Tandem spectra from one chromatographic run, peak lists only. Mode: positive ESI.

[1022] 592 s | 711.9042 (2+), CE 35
MZ	345.1190	597.1005	598.0695	652.5926	664.7406	666.0745	683.0497	697.9562	764.7093	812.1452
I(rel)	244	627	221	259	613	999	391	320	283	260

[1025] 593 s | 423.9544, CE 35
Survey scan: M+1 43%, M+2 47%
MZ	309.0937	309.9753	311.0275	328.2076	328.9370	378.8690	383.0466	383.9945	400.0079	401.2163
I(rel)	267	212	999	87	185	95	666	928	95	211

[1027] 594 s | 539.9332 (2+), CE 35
MZ	425.0869	426.0582	493.1381	493.9879	495.0817	511.8233	512.8602
I(rel)	32	72	96	999	32	531	11

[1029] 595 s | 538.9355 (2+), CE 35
MZ	424.9503	442.9601	492.0754	493.0833	509.7139	510.8821
I(rel)	68	19	118	999	20	473

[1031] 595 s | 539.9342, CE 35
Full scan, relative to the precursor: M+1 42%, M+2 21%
MZ	424.0554	425.1596	426.0343	427.0659	442.8730	493.0796	493.9514	495.0305	510.9988	511.9020
I(rel)	20	37	52	15	12	218	999	34	121	461

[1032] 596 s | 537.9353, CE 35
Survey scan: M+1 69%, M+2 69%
MZ	423.3227	424.0815	424.9957	491.1628	492.0814	493.0213	509.8492
I(rel)	20	47	17	64	999	61	454

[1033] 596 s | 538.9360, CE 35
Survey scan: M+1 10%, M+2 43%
MZ	423.1423	425.1008	442.7065	492.0114	492.9969	494.0146	509.9949	510.8740	511.6238
I(rel)	18	60	18	84	999	27	43	447	13

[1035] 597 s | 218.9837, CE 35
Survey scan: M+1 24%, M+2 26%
MZ	173.0195	200.8091
I(rel)	62	999

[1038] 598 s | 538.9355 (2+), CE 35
MZ	425.1045	442.7949	492.0786	493.0021	510.8069	511.7141
I(rel)	73	26	71	999	430	16

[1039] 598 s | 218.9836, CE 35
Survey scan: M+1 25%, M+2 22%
MZ	173.0280	189.0524	191.0409	200.9251
I(rel)	108	11	10	999

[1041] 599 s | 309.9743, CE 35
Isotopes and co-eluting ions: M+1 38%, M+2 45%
MZ	263.0613	264.0766	265.9518	267.0084	268.9612	271.8655	282.1798	283.0507	286.1606	286.8431
I(rel)	45	108	578	284	999	22	73	82	36	62

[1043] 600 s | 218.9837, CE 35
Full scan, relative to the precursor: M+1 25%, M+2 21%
MZ	173.0227	200.8078
I(rel)	47	999

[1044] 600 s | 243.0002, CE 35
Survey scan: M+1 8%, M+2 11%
MZ	182.9511	183.8778	185.0734	195.9754	197.0172	199.0617	200.8480	201.8743	214.9603	224.9963
I(rel)	91	198	13	69	160	82	35	60	14	999

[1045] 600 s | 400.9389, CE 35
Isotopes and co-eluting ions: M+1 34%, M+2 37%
MZ	286.9327	353.9776	355.0257	372.8707
I(rel)	64	92	999	470

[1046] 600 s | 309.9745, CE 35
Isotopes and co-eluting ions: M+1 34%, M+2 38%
MZ	195.8943	263.2371	264.0685	265.8278	266.8716	268.9110	282.0670	283.0181	286.8090	291.1884
I(rel)	68	95	201	488	348	999	183	76	165	91

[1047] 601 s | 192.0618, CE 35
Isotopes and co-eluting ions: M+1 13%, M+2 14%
MZ	151.0881	156.0166	170.8453	180.0180	181.8965
I(rel)	999	467	439	288	214

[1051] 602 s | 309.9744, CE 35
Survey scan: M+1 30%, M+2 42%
MZ	195.8975	262.9677	263.8378	266.0258	267.0397	269.0190	281.9219	282.9591	286.7270	301.1387
I(rel)	66	162	392	671	628	999	286	112	179	98

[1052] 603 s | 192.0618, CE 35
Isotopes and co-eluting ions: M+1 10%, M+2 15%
MZ	108.7658	145.8314	156.1671	169.5200	171.3522	179.8081
I(rel)	249	379	856	782	999	455

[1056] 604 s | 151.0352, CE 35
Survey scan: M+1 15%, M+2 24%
MZ	109.8098	127.8078
I(rel)	999	44

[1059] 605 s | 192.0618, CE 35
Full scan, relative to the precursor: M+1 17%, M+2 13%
MZ	84.9352	109.9886	163.9185	173.9245	182.7951
I(rel)	287	225	488	999	352

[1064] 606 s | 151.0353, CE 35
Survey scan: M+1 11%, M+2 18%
MZ	109.8546	127.7917
I(rel)	999	46

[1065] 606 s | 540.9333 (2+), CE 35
MZ	426.9754	493.3845	494.0165	495.0547	511.8513	512.8899
I(rel)	999	11	88	531	40	260

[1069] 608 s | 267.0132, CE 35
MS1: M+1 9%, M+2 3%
MZ	225.8053	243.8129
I(rel)	999	181

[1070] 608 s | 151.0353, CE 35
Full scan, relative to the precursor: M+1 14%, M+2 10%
MZ	109.8570	127.9016
I(rel)	999	45

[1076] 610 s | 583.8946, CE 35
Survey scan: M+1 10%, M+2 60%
MZ	468.9943	525.0020	526.9117	536.9609	538.0413	554.3277	555.5358	564.9107	565.9181	582.1782
I(rel)	41	21	22	999	891	127	50	353	296	65

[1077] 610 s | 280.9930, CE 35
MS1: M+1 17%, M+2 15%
MZ	233.9603	234.9588	237.0305	239.1355	240.1232	248.9628	262.9067	265.0930	271.0431	272.1140
I(rel)	45	22	69	62	44	31	179	999	92	26

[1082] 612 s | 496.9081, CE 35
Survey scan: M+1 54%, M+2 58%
MZ	422.0520	423.0412	451.0326	467.9464
I(rel)	11	37	999	101

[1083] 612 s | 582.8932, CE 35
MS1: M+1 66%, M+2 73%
MZ	527.0013	537.3760	537.9844	539.0143	554.6035	555.4036	556.4017	565.9002	567.0222	582.8879
I(rel)	13	43	612	999	41	70	62	214	369	22

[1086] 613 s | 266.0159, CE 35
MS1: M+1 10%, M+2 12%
MZ	180.1626	183.0192	222.0708	223.0980	224.9977	238.1764	242.2815	242.8897	247.1227
I(rel)	19	10	44	28	999	20	23	229	22

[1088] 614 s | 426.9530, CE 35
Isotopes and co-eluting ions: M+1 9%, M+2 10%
MZ	199.0159	312.9923	330.1447	330.7537	380.8410	384.8427	385.9712	398.7174	402.4487	403.4328
I(rel)	70	999	40	124	40	225	153	23	41	30

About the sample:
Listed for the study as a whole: Petroselinum crispum, blank sample
Acquired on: LTQ-FT (Thermo Fisher Scientific)
Sample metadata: cultivar: Paramount; tissue: root; organism: Petroselinum crispum; treatment: cultivation shelf grown, 15N labeled
Data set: LC-MS analysis of parsley
Accession: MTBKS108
